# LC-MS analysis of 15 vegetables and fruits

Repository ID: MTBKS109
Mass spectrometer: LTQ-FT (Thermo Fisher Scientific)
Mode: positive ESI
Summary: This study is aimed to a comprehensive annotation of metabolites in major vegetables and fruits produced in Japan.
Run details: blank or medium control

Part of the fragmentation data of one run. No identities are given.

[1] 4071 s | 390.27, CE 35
341.21:100%
373.18:23%
355.03:21%
372.22:21%
359.12:14%
256.12:5%

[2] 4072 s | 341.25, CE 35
325.19:100%
307.17:4%

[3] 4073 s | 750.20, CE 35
731.83:100%
679.83:50%
585.04:42%
685.20:39%
526.81:35%
742.84:32%
306.05:31%
676.65:25%
704.44:21%
597.04:20%
461.16:16%
455.47:14%
283.21:12%
732.47:11%
449.38:11%
395.00:9%
402.89:9%
349.17:6%
551.99:5%

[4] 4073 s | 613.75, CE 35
595.28:100%
455.01:67%
577.15:52%
525.43:51%
411.08:49%
306.07:42%
495.44:38%
307.31:36%
568.05:28%
309.24:28%
512.49:27%
553.51:27%
415.17:25%
555.45:24%
397.19:24%
567.29:24%
595.99:23%
349.42:22%
578.56:18%
356.06:17%
562.29:17%
393.32:16%
603.69:15%
302.18:15%
556.36:14%
234.89:14%
295.24:14%
576.16:13%
568.94:13%
267.28:12%
332.22:11%
193.10:11%
442.94:11%
399.26:11%
572.87:10%
451.33:10%

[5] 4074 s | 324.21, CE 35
268.08:100%

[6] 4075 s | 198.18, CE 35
96.80:100%
82.90:86%
106.90:69%
94.90:63%
80.89:54%
121.00:52%
68.88:51%
92.92:42%
99.92:42%
110.85:35%
113.97:29%
128.01:28%
142.12:19%
180.06:18%
70.88:17%
163.12:17%
71.86:16%
78.91:16%
66.82:16%
124.99:15%
135.04:14%
156.22:14%
108.88:13%
85.88:13%
84.94:10%
181.07:9%
122.92:9%
137.99:8%
139.05:6%
156.98:5%
109.91:5%

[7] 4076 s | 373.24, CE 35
355.20:100%
331.69:27%
337.21:25%
356.24:19%
279.37:13%
327.27:11%
281.10:10%
133.00:8%
212.68:8%
341.25:8%
309.32:7%
344.14:6%
354.44:6%
364.35:5%
285.63:5%
233.15:5%
270.95:5%
273.27:4%
363.75:4%
324.53:4%
177.22:4%

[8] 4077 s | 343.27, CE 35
325.19:100%

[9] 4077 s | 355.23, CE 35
337.23:100%
313.86:41%
327.14:7%
331.86:5%

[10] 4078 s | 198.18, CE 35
82.86:100%
96.95:83%
80.81:59%
94.90:57%
68.89:54%
121.00:49%
92.98:44%
106.95:44%
128.01:32%
113.99:30%
110.94:28%
99.95:25%
180.12:23%
78.98:20%
125.04:20%
108.93:15%
66.91:15%
156.12:15%
71.87:15%
134.99:15%
163.13:15%
142.07:14%
139.04:13%
110.02:12%
85.93:11%
84.90:11%
70.91:10%
124.12:9%
181.06:9%
106.32:7%
95.85:6%
120.26:4%
90.89:4%
156.97:4%

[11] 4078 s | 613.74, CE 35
306.19:100%
595.09:94%
307.38:84%
455.04:66%
578.10:51%
373.29:39%
604.64:37%
371.14:35%
415.23:33%
355.33:32%
596.18:32%
567.05:32%
583.97:30%
268.39:30%
395.99:28%
221.01:26%
520.22:25%
327.14:22%
279.05:21%
403.92:21%
579.75:20%
349.21:20%
571.45:20%
254.98:19%
257.32:18%
489.33:17%
605.34:16%
243.11:16%
307.99:16%
311.23:14%
453.31:13%
543.79:13%
582.30:12%
611.31:11%
235.19:11%
309.02:11%

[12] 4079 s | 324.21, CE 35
268.11:100%
212.11:4%

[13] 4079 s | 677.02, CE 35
658.19:100%
633.05:70%
516.03:67%
353.56:58%
595.88:58%
372.27:52%
418.97:45%
659.27:41%
504.53:38%
529.05:35%
420.27:34%
369.15:34%
515.03:31%
429.99:30%
619.69:30%
270.18:28%
381.19:26%
657.23:24%
538.02:23%
638.53:23%
210.20:21%
635.73:19%
590.80:15%
391.14:15%
427.45:15%
376.36:14%
676.62:14%
559.13:14%

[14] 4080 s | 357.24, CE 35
339.17:100%
321.17:9%

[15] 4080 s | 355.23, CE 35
337.26:100%
313.77:36%

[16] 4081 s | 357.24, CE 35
339.25:100%
321.23:12%
315.59:5%

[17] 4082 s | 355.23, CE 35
337.24:100%
313.87:35%
331.71:8%
319.11:5%

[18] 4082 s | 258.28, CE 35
240.23:100%

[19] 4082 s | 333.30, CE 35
287.16:100%
315.09:78%
192.99:54%
304.95:22%
257.02:19%
273.06:16%
274.98:16%
316.01:16%
333.17:15%
116.92:14%
141.06:11%
198.73:11%
246.45:8%
227.12:7%
235.09:6%
140.42:6%
215.24:6%
149.15:6%
205.14:6%
312.29:5%
179.06:5%
278.20:5%
217.06:5%
98.77:4%
261.04:4%

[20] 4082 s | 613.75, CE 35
595.40:100%
307.60:39%
306.92:36%
473.02:31%
349.25:30%
567.19:28%
305.26:27%
415.27:26%
355.01:24%
294.96:23%
577.37:20%
517.58:20%
352.97:19%
539.15:19%
236.97:18%
399.02:15%
553.23:15%
487.13:14%
351.10:14%
613.36:14%
309.48:13%
369.47:13%
341.28:13%
596.14:13%
515.28:12%
220.70:11%
383.41:11%
596.83:10%
251.11:10%
445.68:10%
440.24:10%
301.29:9%
321.28:9%
581.39:9%
453.11:8%
455.31:8%

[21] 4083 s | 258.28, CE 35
240.21:100%

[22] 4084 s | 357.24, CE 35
339.22:100%
321.23:7%
315.53:5%

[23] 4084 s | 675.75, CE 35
629.60:100%
657.51:96%
639.21:94%
640.34:75%
601.19:53%
599.56:50%
666.33:40%
675.74:33%
652.33:32%
501.38:30%
305.16:30%
615.25:30%
545.57:30%
658.24:30%
499.29:29%
645.51:27%
461.31:25%
593.31:25%
313.45:23%
413.21:23%
567.44:20%
323.53:20%
406.89:20%
601.96:17%
500.15:14%
575.27:14%
485.42:13%
425.37:12%
381.27:11%
603.07:11%
483.43:9%
293.21:7%

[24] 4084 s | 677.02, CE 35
658.81:100%
621.09:38%
616.62:23%
644.23:21%
641.07:20%
633.24:19%
629.87:18%
498.81:16%
536.17:16%
564.61:16%
275.11:15%
520.13:15%
349.42:15%
448.64:14%
619.55:14%
464.82:12%
576.06:11%
396.36:11%
450.77:11%
470.18:9%
462.27:9%
539.89:8%
267.32:8%
253.42:8%
639.21:8%
518.11:7%
594.07:6%
573.30:6%
323.28:6%
196.99:5%
414.21:5%
495.77:5%
581.57:4%
422.73:4%

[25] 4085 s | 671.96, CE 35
661.64:100%
654.63:94%
513.34:91%
653.19:82%
403.00:50%
613.29:50%
582.75:48%
289.38:39%
423.07:38%
636.36:28%
608.42:27%
322.99:27%
629.61:27%
602.69:27%
503.43:26%
325.46:21%
492.39:21%
248.19:20%
287.27:20%
504.63:20%
355.43:20%
238.07:19%
351.15:18%
409.26:18%
307.11:17%
552.58:17%
634.78:15%
625.31:15%
486.26:15%
555.43:15%
415.13:15%
645.32:14%
485.38:14%
463.18:14%
443.32:13%
523.34:11%

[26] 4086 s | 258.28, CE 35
240.20:100%

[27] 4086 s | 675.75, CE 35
636.46:100%
657.27:71%
308.16:62%
398.12:60%
639.29:52%
634.98:47%
461.43:44%
629.77:43%
323.63:42%
666.20:40%
600.92:36%
373.41:34%
601.75:31%
542.55:27%
349.16:25%
594.93:22%
581.27:19%
435.87:19%
441.16:18%
551.44:16%
654.94:15%
580.05:15%
358.01:14%
657.91:13%
443.53:13%
616.67:12%
233.43:12%
395.29:10%
616.05:9%
485.66:8%
405.43:8%

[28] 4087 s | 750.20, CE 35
718.66:100%
731.95:99%
691.09:61%
750.54:54%
675.59:43%
661.65:38%
743.01:35%
695.47:34%
673.90:32%
519.26:26%
545.88:23%
729.38:22%
370.28:22%
657.39:21%
702.78:20%
645.74:20%
317.38:19%
687.20:18%
621.22:16%
361.49:13%
466.26:11%
535.56:11%
703.47:11%
323.08:11%
228.10:11%
495.68:11%
563.96:11%
391.30:11%
265.08:10%
412.17:8%
622.64:8%

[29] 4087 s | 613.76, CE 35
595.21:100%
595.96:51%
306.32:49%
455.24:45%
349.35:36%
307.38:35%
527.35:35%
351.18:34%
305.20:34%
594.05:29%
558.30:23%
221.25:22%
511.45:21%
440.43:21%
415.35:20%
436.22:19%
577.51:18%
585.41:17%
613.55:17%
533.77:16%
407.30:15%
493.20:15%
397.35:14%
508.44:13%
332.37:13%
495.34:13%
353.29:13%
192.12:12%
327.21:12%
367.21:12%
348.27:12%
418.14:12%
308.86:11%
403.25:11%
483.05:10%
597.38:10%

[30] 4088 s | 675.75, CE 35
657.46:100%
609.39:32%
307.26:31%
597.20:26%
598.91:23%
328.90:21%
493.84:19%
665.59:18%
560.54:17%
652.95:17%
243.07:16%
294.47:15%
640.30:15%
659.31:14%
658.47:12%
305.27:11%
616.13:11%
393.41:10%
676.01:10%
491.29:10%
629.88:10%
367.63:9%
344.11:9%
613.77:8%
278.89:8%
529.85:8%
399.24:8%
489.31:7%
546.27:7%
322.60:7%
196.94:7%
673.61:6%
